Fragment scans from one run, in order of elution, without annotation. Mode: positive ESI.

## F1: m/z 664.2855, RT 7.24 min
<moz>133.0612 136.0747 155.0831 170.0626 197.1211 203.1019 204.1074 229.1533 244.1303 245.1151 266.1181 308.1475 337.2284 622.0326</moz>
<h>0.068 0.425 0.072 0.076 0.074 1.000 0.113 0.164 0.108 0.087 0.067 0.098 0.068 0.097</h>

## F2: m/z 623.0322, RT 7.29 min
<moz>228.1313 284.1204 331.9505 351.9647 393.9700 413.9748 415.9738 455.9873 475.9925 477.9894 540.0065 541.0071 558.0142 623.0322</moz>
<h>0.104 0.107 0.085 0.102 0.230 0.140 0.162 0.317 0.219 0.399 0.999 0.091 0.294 1.000</h>

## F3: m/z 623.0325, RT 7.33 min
<moz>284.1213 331.9534 393.9695 413.9760 415.9668 455.9837 457.9819 475.9933 477.9885 540.0056 541.0024 558.0165 621.4171 623.0319</moz>
<h>0.079 0.151 0.235 0.154 0.179 0.198 0.096 0.237 0.429 0.969 0.125 0.309 0.081 1.000</h>

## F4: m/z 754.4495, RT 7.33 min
<moz>147.0774 174.1261 188.1422 197.1281 244.1286 245.1331 287.2108 315.2054 316.2082 412.2581 413.2637 440.2483 511.3240 512.3398</moz>
<h>0.063 0.201 0.109 0.073 1.000 0.103 0.296 0.509 0.121 0.166 0.055 0.137 0.110 0.051</h>

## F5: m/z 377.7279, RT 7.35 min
<moz>147.0734 150.1336 161.1307 174.1259 187.1430 188.1426 201.1652 221.1520 244.1276 287.2113 288.2172 315.2023 357.2790 358.2794</moz>
<h>0.162 0.139 0.213 1.000 0.146 0.788 0.161 0.181 0.412 0.555 0.337 0.739 0.721 0.417</h>

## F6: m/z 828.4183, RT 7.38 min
<moz>211.1433 229.1520 273.0828 326.2057 358.1660 359.1652 386.1587 439.2249 475.2213 476.2266 503.2231 596.2972 711.3569 712.3669</moz>
<h>0.284 0.215 0.171 0.151 1.000 0.237 0.971 0.140 0.872 0.396 0.276 0.185 0.438 0.141</h>

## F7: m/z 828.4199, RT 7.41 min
<moz>183.1462 211.1429 229.1574 326.2077 358.1645 359.1653 386.1605 387.1613 475.2232 476.2276 503.2184 596.2966 711.3647 712.3645</moz>
<h>0.189 0.392 0.282 0.196 1.000 0.243 0.683 0.260 0.865 0.319 0.278 0.344 0.328 0.192</h>

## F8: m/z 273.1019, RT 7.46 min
<moz>139.0793 184.0729 185.0665 217.0901 218.0966 219.1024 226.1111 228.1402 229.0694 243.0853 244.0961 245.1071 246.1111</moz>
<h>0.057 0.041 0.033 0.282 0.421 0.090 0.037 0.038 0.032 0.045 0.091 1.000 0.165</h>

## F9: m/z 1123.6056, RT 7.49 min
<moz>295.1642 344.1794 345.1804 392.2156 472.2390 511.2896 539.2863 540.2890 583.3238 584.3242 652.3683 653.3707 780.4255 781.4329</moz>
<h>0.420 0.676 0.130 0.432 0.378 0.353 1.000 0.306 0.491 0.136 0.740 0.270 0.319 0.167</h>

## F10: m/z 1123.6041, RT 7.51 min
<moz>227.1012 295.1642 344.1799 392.2146 455.2665 472.2380 511.2956 539.2859 540.2893 583.3228 584.3266 652.3730 653.3768 780.4290</moz>
<h>0.160 0.617 0.783 0.616 0.144 0.283 0.230 1.000 0.298 0.503 0.196 0.604 0.272 0.253</h>

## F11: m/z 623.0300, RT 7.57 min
<moz>331.9538 351.9580 393.9699 413.9798 415.9700 437.1924 455.9902 475.9918 477.9874 478.9855 540.0051 541.0097 558.0157 623.0297</moz>
<h>0.187 0.142 0.163 0.100 0.193 0.113 0.218 0.289 0.437 0.120 0.984 0.201 0.374 1.000</h>

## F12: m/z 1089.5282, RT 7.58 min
<moz>233.1254 261.1208 279.1353 376.1866 377.1881 437.1887 454.1922 489.2681 573.2692 583.3207 601.2606 602.2643 714.3472 715.3610</moz>
<h>0.182 0.535 0.070 1.000 0.221 0.089 0.569 0.150 0.101 0.091 0.760 0.259 0.403 0.190</h>

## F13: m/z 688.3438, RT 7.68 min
<moz>183.1483 184.1546 211.1434 212.1013 212.1452 229.1548 244.1266 245.1297 268.0695 326.2015 335.1490 336.1513 363.1449 364.1502</moz>
<h>0.574 0.097 0.670 0.069 0.084 0.228 0.072 0.067 0.279 0.170 1.000 0.173 0.517 0.120</h>

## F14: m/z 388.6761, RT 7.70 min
<moz>106.0438 130.0473 136.0745 170.0644 173.1363 174.1298 197.1282 198.1476 203.1008 204.1046 225.1258 337.2478 355.2627 373.2712</moz>
<h>0.057 0.054 0.265 0.059 0.062 0.144 0.429 0.060 0.286 0.053 0.082 0.064 0.066 1.000</h>

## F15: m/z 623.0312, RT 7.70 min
<moz>289.9472 331.9533 351.9620 393.9709 413.9768 415.9712 455.9834 457.9942 475.9942 477.9901 540.0067 541.0028 558.0154 623.0309</moz>
<h>0.059 0.132 0.082 0.210 0.153 0.127 0.203 0.066 0.166 0.395 1.000 0.156 0.305 0.957</h>

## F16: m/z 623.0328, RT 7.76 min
<moz>289.9467 331.9496 351.9601 393.9710 413.9798 415.9709 455.9824 457.9843 475.9998 477.9876 540.0072 541.0096 558.0167 623.0361</moz>
<h>0.066 0.114 0.137 0.205 0.065 0.144 0.159 0.111 0.224 0.304 1.000 0.178 0.344 0.903</h>

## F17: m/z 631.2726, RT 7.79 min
<moz>147.0699 183.0900 184.0738 229.0964 229.1512 230.0974 231.1108 240.0972 241.0835 245.1052 255.1459 258.1084 259.1083 276.1190</moz>
<h>0.041 0.090 0.120 1.000 0.070 0.121 0.057 0.071 0.057 0.041 0.079 0.146 0.088 0.084</h>

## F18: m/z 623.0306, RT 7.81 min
<moz>229.1545 287.9468 331.9531 351.9583 393.9707 413.9769 415.9672 455.9854 475.9901 477.9880 540.0045 541.0083 558.0151 623.0297</moz>
<h>0.072 0.079 0.087 0.123 0.270 0.164 0.183 0.205 0.207 0.333 1.000 0.144 0.318 0.882</h>

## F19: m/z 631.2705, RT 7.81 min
<moz>147.0747 183.0889 184.0757 188.0721 211.1451 229.0957 230.0996 231.1072 241.0838 244.1324 258.1094 259.1116 283.1461 356.1656</moz>
<h>0.061 0.078 0.160 0.115 0.051 1.000 0.159 0.074 0.166 0.049 0.198 0.064 0.063 0.047</h>

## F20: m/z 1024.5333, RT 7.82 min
<moz>245.1122 295.1630 355.1585 356.1458 373.1707 392.2158 393.2221 511.2956 539.2879 540.2911 583.3208 584.3211 652.3673 780.4259</moz>
<h>0.835 0.779 0.220 0.210 0.368 0.565 0.235 0.351 1.000 0.433 0.582 0.274 0.889 0.221</h>

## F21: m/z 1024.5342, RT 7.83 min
<moz>245.1135 295.1635 342.1796 355.1602 356.1487 392.2177 393.2159 511.2910 539.2839 540.2878 583.3283 584.3284 652.3712 653.3775</moz>
<h>0.656 0.659 0.199 0.236 0.187 0.781 0.184 0.343 1.000 0.342 0.520 0.213 0.601 0.205</h>

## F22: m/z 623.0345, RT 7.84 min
<moz>289.9399 290.9225 331.9494 352.9444 393.9686 413.9738 415.9693 455.9848 475.9933 477.9871 540.0043 541.0101 558.0177 623.0308</moz>
<h>0.071 0.067 0.124 0.081 0.324 0.142 0.161 0.205 0.282 0.355 1.000 0.091 0.443 0.877</h>

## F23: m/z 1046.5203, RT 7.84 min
<moz>212.1095 229.1546 230.1532 245.1102 274.0855 295.1631 326.2040 344.1821 437.1591 459.1488 543.2742 584.3246 655.2670 1046.5264</moz>
<h>0.048 0.088 0.055 0.158 0.057 0.087 0.061 0.043 0.052 0.043 0.045 0.062 0.044 1.000</h>

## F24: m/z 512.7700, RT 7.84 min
<moz>147.0757 183.1450 209.0938 215.1359 217.1288 218.1367 243.1530 244.1271 245.1134 246.1159 295.1619 358.2045 455.2706 486.2580</moz>
<h>0.123 0.091 0.123 0.102 0.123 0.107 0.109 0.088 1.000 0.097 0.147 0.090 0.133 0.093</h>

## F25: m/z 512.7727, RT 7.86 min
<moz>183.1510 217.1338 233.1667 244.1258 245.1174 246.1216 295.1661 342.1803 343.1899 355.1557 358.2067 392.2152 455.2632 472.2855</moz>
<h>0.141 0.317 0.136 0.142 1.000 0.222 0.327 0.271 0.133 0.136 0.247 0.188 0.235 0.157</h>

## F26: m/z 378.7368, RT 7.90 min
<moz>130.0499 147.0766 155.1052 169.1341 176.1427 177.1434 188.1460 197.1301 227.1012 244.1316 289.2316 290.2265 317.2177 336.2290</moz>
<h>0.038 0.067 0.039 0.111 1.000 0.124 0.043 0.065 0.066 0.280 0.089 0.052 0.135 0.041</h>

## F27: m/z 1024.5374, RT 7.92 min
<moz>245.1117 295.1628 314.1831 355.1590 373.1689 392.2171 455.2612 511.2878 539.2854 540.2875 583.3217 584.3270 652.3668 653.3756</moz>
<h>0.614 0.758 0.203 0.220 0.236 0.686 0.208 0.393 1.000 0.266 0.440 0.171 0.466 0.255</h>

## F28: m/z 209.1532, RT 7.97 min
<moz>95.0871 99.0792 107.0840 114.0932 121.0979 125.0955 135.1189 148.0857 167.1085 179.1036 183.1482 194.1297 195.1303 209.1511</moz>
<h>0.030 0.026 0.030 0.031 0.029 0.030 0.026 0.032 0.032 0.170 0.032 0.308 0.039 1.000</h>

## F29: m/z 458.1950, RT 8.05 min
<moz>110.0732 120.0866 129.1039 154.0480 170.0577 184.0905 211.1471 229.1544 230.1591 241.1603 251.1016 253.0578 328.1237 415.2796</moz>
<h>0.042 0.058 0.047 0.045 0.140 0.054 0.067 1.000 0.134 0.064 0.042 0.047 0.043 0.046</h>

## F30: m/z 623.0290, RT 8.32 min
<moz>289.9372 331.9563 351.9578 353.9492 393.9693 413.9743 415.9725 455.9844 475.9932 477.9877 540.0023 541.0099 558.0175 623.0322</moz>
<h>0.082 0.105 0.109 0.082 0.242 0.117 0.125 0.188 0.183 0.395 0.949 0.122 0.304 1.000</h>

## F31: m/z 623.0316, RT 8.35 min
<moz>289.9405 331.9524 351.9539 393.9695 413.9763 415.9672 455.9853 457.9757 475.9915 477.9885 540.0038 541.0082 558.0159 623.0308</moz>
<h>0.113 0.239 0.112 0.253 0.138 0.154 0.214 0.107 0.226 0.478 1.000 0.177 0.375 0.932</h>

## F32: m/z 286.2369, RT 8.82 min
<moz>110.0704 111.0798 121.0151 139.0276 153.0005 155.0186 156.0193 171.0134 172.0114 172.9944 173.1246 185.0858 221.1031 223.1627</moz>
<h>0.071 0.049 0.067 0.049 0.103 0.402 0.086 1.000 0.178 0.063 0.050 0.053 0.047 0.049</h>

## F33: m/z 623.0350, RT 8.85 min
<moz>248.9747 274.9273 331.9572 351.9549 393.9680 413.9760 415.9734 455.9850 475.9974 477.9876 540.0063 541.0079 558.0147 623.0333</moz>
<h>0.086 0.115 0.162 0.106 0.224 0.170 0.106 0.148 0.125 0.488 1.000 0.097 0.418 0.998</h>

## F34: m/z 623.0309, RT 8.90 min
<moz>167.9993 329.9573 331.9542 351.9648 393.9713 413.9779 415.9708 455.9896 475.9917 477.9886 540.0086 541.0042 558.0180 623.0337</moz>
<h>0.093 0.116 0.182 0.085 0.213 0.166 0.193 0.241 0.312 0.437 0.904 0.183 0.398 1.000</h>

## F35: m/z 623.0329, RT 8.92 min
<moz>331.9552 351.9555 353.9469 393.9706 411.9813 413.9789 415.9727 455.9863 475.9927 477.9851 540.0067 541.0128 558.0178 623.0305</moz>
<h>0.159 0.201 0.084 0.354 0.086 0.089 0.102 0.240 0.213 0.474 1.000 0.115 0.305 0.805</h>

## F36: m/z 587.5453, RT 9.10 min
<moz>130.0626 143.0874 155.0835 221.1292 229.1156 233.0648 245.0794 303.0735 317.1578 343.2177 348.1593 383.2045 397.2630 587.5516</moz>
<h>0.046 0.044 0.046 0.039 0.067 0.037 0.043 0.042 0.045 0.047 0.039 0.056 0.037 1.000</h>

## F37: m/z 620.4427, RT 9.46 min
<moz>289.9461 331.9496 351.9538 393.9663 395.9606 413.9757 455.9826 457.9846 475.9946 477.9872 540.0031 541.0019 558.0189 620.4421</moz>
<h>0.042 0.068 0.045 0.068 0.035 0.084 0.078 0.033 0.074 0.184 0.421 0.050 0.163 1.000</h>

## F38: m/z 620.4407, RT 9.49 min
<moz>289.9434 351.9643 353.9520 393.9691 413.9729 415.9739 455.9873 457.9813 475.9948 477.9921 540.0054 541.0126 558.0150 620.4438</moz>
<h>0.059 0.095 0.062 0.162 0.089 0.131 0.193 0.056 0.134 0.292 0.646 0.092 0.270 1.000</h>

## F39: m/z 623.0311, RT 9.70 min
<moz>204.9722 289.9469 290.9226 331.9495 393.9676 413.9817 415.9745 455.9853 476.0012 477.9859 540.0067 541.0093 558.0118 623.0302</moz>
<h>0.094 0.110 0.125 0.122 0.411 0.097 0.143 0.246 0.180 0.356 0.982 0.156 0.308 1.000</h>

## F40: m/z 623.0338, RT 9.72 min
<moz>125.9965 331.9486 351.9643 373.9605 393.9721 413.9772 415.9712 455.9872 457.9817 475.9884 477.9928 540.0064 558.0162 623.0306</moz>
<h>0.065 0.086 0.129 0.061 0.172 0.133 0.081 0.135 0.085 0.186 0.398 0.901 0.254 1.000</h>

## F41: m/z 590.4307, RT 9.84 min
<moz>310.3069 311.3147 393.2199 587.5449 588.5497 590.4328</moz>
<h>0.041 0.017 0.018 0.384 0.265 1.000</h>

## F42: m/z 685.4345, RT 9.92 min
<moz>209.1612 215.1403 237.1584 244.1326 353.2646 354.2654 409.2459 441.2222 496.2717 497.2726 553.3306 608.3971 665.4746 685.4352</moz>
<h>0.017 0.018 0.018 0.017 0.133 0.022 0.040 0.019 0.020 0.025 0.026 0.020 0.017 1.000</h>

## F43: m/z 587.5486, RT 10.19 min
<moz>123.0467 141.0655 184.0764 221.0889 229.0824 252.0718 267.1390 271.1159 282.0984 285.1614 297.0775 309.1605 383.1331 587.5508</moz>
<h>0.029 0.029 0.044 0.031 0.037 0.031 0.030 0.037 0.042 0.029 0.031 0.035 0.030 1.000</h>

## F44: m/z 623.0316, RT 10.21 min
<moz>289.9378 331.9523 333.9507 351.9587 393.9704 413.9772 415.9711 455.9854 475.9944 477.9912 540.0079 541.0060 558.0145 623.0310</moz>
<h>0.143 0.162 0.109 0.084 0.257 0.308 0.173 0.269 0.309 0.392 1.000 0.098 0.276 0.803</h>

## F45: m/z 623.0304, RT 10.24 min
<moz>267.9354 268.9832 351.9608 393.9676 413.9757 415.9755 455.9826 457.9821 475.9926 477.9870 540.0063 541.0165 558.0168 623.0290</moz>
<h>0.065 0.054 0.121 0.200 0.150 0.221 0.156 0.061 0.196 0.359 1.000 0.139 0.316 0.998</h>

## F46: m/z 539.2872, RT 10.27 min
<moz>107.0898 256.2593 257.2666 261.1165 281.2961 282.2776 283.2764 284.2948 299.2985 300.3053 311.2945 459.3348 499.2711 539.2883</moz>
<h>0.078 0.183 0.073 0.071 0.410 1.000 0.426 0.128 0.237 0.087 0.137 0.082 0.109 0.248</h>

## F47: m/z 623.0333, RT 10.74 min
<moz>212.9221 302.1111 331.9463 351.9600 373.9720 393.9655 413.9772 415.9720 455.9937 475.9957 477.9872 540.0054 558.0146 623.0327</moz>
<h>0.133 0.093 0.152 0.118 0.103 0.354 0.135 0.155 0.161 0.219 0.453 1.000 0.345 0.965</h>

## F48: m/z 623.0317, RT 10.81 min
<moz>291.9390 293.0876 329.9518 352.9485 393.9619 413.9696 455.9858 457.9724 475.9991 477.9889 540.0068 541.0146 558.0181 623.0330</moz>
<h>0.107 0.104 0.178 0.133 0.158 0.143 0.254 0.136 0.171 0.532 1.000 0.133 0.123 0.909</h>

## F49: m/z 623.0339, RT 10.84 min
<moz>292.9240 351.9607 373.9651 393.9716 415.9688 455.9874 475.9901 477.9895 478.9860 538.0114 540.0059 558.0305 621.4240 623.0353</moz>
<h>0.145 0.182 0.128 0.196 0.240 0.150 0.254 0.505 0.144 0.137 0.927 0.215 0.132 1.000</h>

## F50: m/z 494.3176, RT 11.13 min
<moz>135.1172 147.1146 215.1410 253.0393 254.0447 271.0509 309.1043 310.1065 327.1184 328.1199 365.1680 366.1786 421.2263 422.2193</moz>
<h>0.047 0.056 0.050 0.648 0.104 0.211 1.000 0.060 0.102 0.050 0.540 0.213 0.168 0.054</h>

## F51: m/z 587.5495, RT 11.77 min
<moz>210.0996 251.0251 262.0790 275.0358 289.1615 291.0763 342.1442 361.1156 379.1815 407.1290 413.1220 422.1979 585.2349 587.5483</moz>
<h>0.056 0.088 0.075 0.055 0.066 0.064 0.058 0.055 0.069 0.100 0.062 0.056 0.066 1.000</h>

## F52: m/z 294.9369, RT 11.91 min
<moz>125.0680 131.0051 137.0708 158.9621 164.9943 186.0794 193.1349 216.0037 221.1669 222.1716 248.1487 249.1569 250.1655 251.0294</moz>
<h>0.185 0.079 0.086 0.212 0.092 0.078 0.085 0.107 0.331 0.103 0.254 1.000 0.186 0.138</h>

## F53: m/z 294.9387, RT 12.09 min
<moz>125.0684 131.0060 133.9757 154.0846 164.9955 165.0628 193.1332 221.1657 248.1409 249.1583 250.1602 251.1359 293.1406 293.2039</moz>
<h>0.159 0.103 0.094 0.085 0.119 0.111 0.086 0.372 0.087 1.000 0.155 0.079 0.093 0.115</h>

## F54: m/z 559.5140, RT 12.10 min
<moz>162.0495 177.0178 226.0062 239.9982 279.0566 294.9923 301.0867 306.0887 362.0921 449.1617 557.1874 559.5112</moz>
<h>0.145 0.056 0.096 0.055 0.057 0.061 0.080 0.057 0.055 0.063 0.055 1.000</h>

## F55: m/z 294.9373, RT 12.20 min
<moz>125.0694 131.0101 158.9618 164.0680 164.9915 165.1053 221.1303 221.1602 248.1466 249.1586 250.1586 251.0255 254.2861 293.2065</moz>
<h>0.073 0.145 0.163 0.082 0.069 0.071 0.067 0.202 0.126 1.000 0.233 0.089 0.072 0.080</h>

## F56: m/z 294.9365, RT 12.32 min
<moz>116.9934 131.0077 133.0971 136.1106 137.0646 164.9962 165.1001 193.1319 201.1017 221.1647 248.1504 249.1585 250.1683 252.1260</moz>
<h>0.087 0.172 0.107 0.078 0.105 0.107 0.074 0.177 0.105 0.300 0.084 1.000 0.157 0.095</h>

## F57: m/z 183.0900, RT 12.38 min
<moz>99.0301 115.0495 136.0742 142.0649 168.0661 181.0929 183.0895</moz>
<h>0.062 0.082 0.054 0.069 0.167 0.054 1.000</h>

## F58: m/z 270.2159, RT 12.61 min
<moz>127.0966 134.9868 140.1085 152.0701 167.1139 168.1012 169.0845 169.1030 179.1165 207.1480 224.1311 225.1585 226.1465 227.1372</moz>
<h>0.061 0.068 0.157 0.058 0.087 0.197 0.178 0.094 0.108 0.186 0.325 1.000 0.603 0.071</h>

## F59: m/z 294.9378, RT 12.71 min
<moz>125.0712 158.9691 161.0168 165.0015 193.1305 201.0995 209.0151 216.0044 221.1629 237.1022 249.1589 250.1604 254.2789 293.1726</moz>
<h>0.090 0.198 0.055 0.059 0.069 0.081 0.062 0.064 0.214 0.060 1.000 0.108 0.108 0.080</h>

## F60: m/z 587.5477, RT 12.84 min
<moz>135.0050 160.9991 176.0473 178.0504 213.0896 232.0023 277.1439 315.1346 323.0478 371.1608 399.1709 461.0884 521.0122 587.5490</moz>
<h>0.040 0.046 0.056 0.040 0.038 0.041 0.044 0.042 0.042 0.051 0.043 0.047 0.047 1.000</h>

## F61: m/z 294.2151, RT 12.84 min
<moz>158.0540 165.1045 191.1165 193.1329 221.1648 237.1223 247.1098 247.1398 249.1597 250.1624 251.0290 254.2900 268.0634 294.2187</moz>
<h>0.063 0.059 0.091 0.239 0.273 0.096 0.064 0.478 1.000 0.072 0.074 0.090 0.061 0.148</h>

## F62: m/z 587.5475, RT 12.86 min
<moz>175.0324 176.0623 192.0220 208.1161 245.0775 283.0587 288.1141 315.1793 350.1671 379.0687 437.1960 448.0577 587.5484</moz>
<h>0.121 0.088 0.045 0.041 0.050 0.083 0.065 0.048 0.043 0.051 0.050 0.041 1.000</h>

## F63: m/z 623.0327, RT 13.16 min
<moz>289.9436 331.9534 351.9566 393.9726 413.9742 415.9763 455.9837 475.9912 477.9889 496.0034 540.0066 541.0103 558.0131 623.0333</moz>
<h>0.108 0.119 0.110 0.277 0.163 0.097 0.262 0.248 0.425 0.077 1.000 0.136 0.221 0.980</h>

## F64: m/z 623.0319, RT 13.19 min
<moz>289.9432 331.9563 351.9585 353.9536 393.9720 413.9751 415.9733 455.9844 475.9911 477.9886 540.0068 541.0084 558.0142 623.0300</moz>
<h>0.105 0.097 0.074 0.074 0.189 0.173 0.151 0.152 0.165 0.361 0.902 0.130 0.368 1.000</h>

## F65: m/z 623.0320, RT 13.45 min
<moz>291.9384 331.9523 351.9572 393.9698 413.9749 415.9745 455.9872 457.9829 475.9925 477.9921 540.0073 541.0145 558.0172 623.0331</moz>
<h>0.070 0.110 0.078 0.174 0.113 0.153 0.148 0.073 0.239 0.398 1.000 0.092 0.344 0.910</h>

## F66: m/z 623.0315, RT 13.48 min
<moz>287.9485 289.9392 331.9517 351.9594 393.9690 413.9754 415.9719 455.9875 475.9940 477.9900 540.0038 541.0090 558.0172 623.0305</moz>
<h>0.084 0.089 0.129 0.122 0.255 0.164 0.191 0.218 0.225 0.431 1.000 0.124 0.377 0.954</h>

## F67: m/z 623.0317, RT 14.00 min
<moz>289.9426 331.9544 351.9600 393.9707 413.9776 415.9722 455.9868 457.9821 475.9943 477.9890 540.0051 541.0103 558.0193 623.0323</moz>
<h>0.076 0.106 0.115 0.253 0.174 0.171 0.204 0.080 0.217 0.412 1.000 0.121 0.335 0.956</h>

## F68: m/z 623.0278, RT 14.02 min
<moz>289.9401 331.9499 351.9568 393.9650 413.9719 415.9703 455.9814 457.9762 475.9904 477.9850 540.0007 541.0032 558.0128 623.0273</moz>
<h>0.087 0.140 0.082 0.218 0.142 0.132 0.210 0.057 0.198 0.382 1.000 0.101 0.354 0.913</h>

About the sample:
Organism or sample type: Cutibacterium acnes
Mass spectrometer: maXis
Study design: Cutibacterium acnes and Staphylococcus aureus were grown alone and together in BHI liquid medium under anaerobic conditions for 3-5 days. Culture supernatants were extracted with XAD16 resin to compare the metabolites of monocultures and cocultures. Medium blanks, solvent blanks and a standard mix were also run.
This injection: method: C18 reversed phase, ESI positive, maXis Q-TOF; strain: KPA171202; medium: BHI liquid medium; setting: anaerobic culture; treatment: monoculture; material: culture supernatant XAD16 extract
Dataset: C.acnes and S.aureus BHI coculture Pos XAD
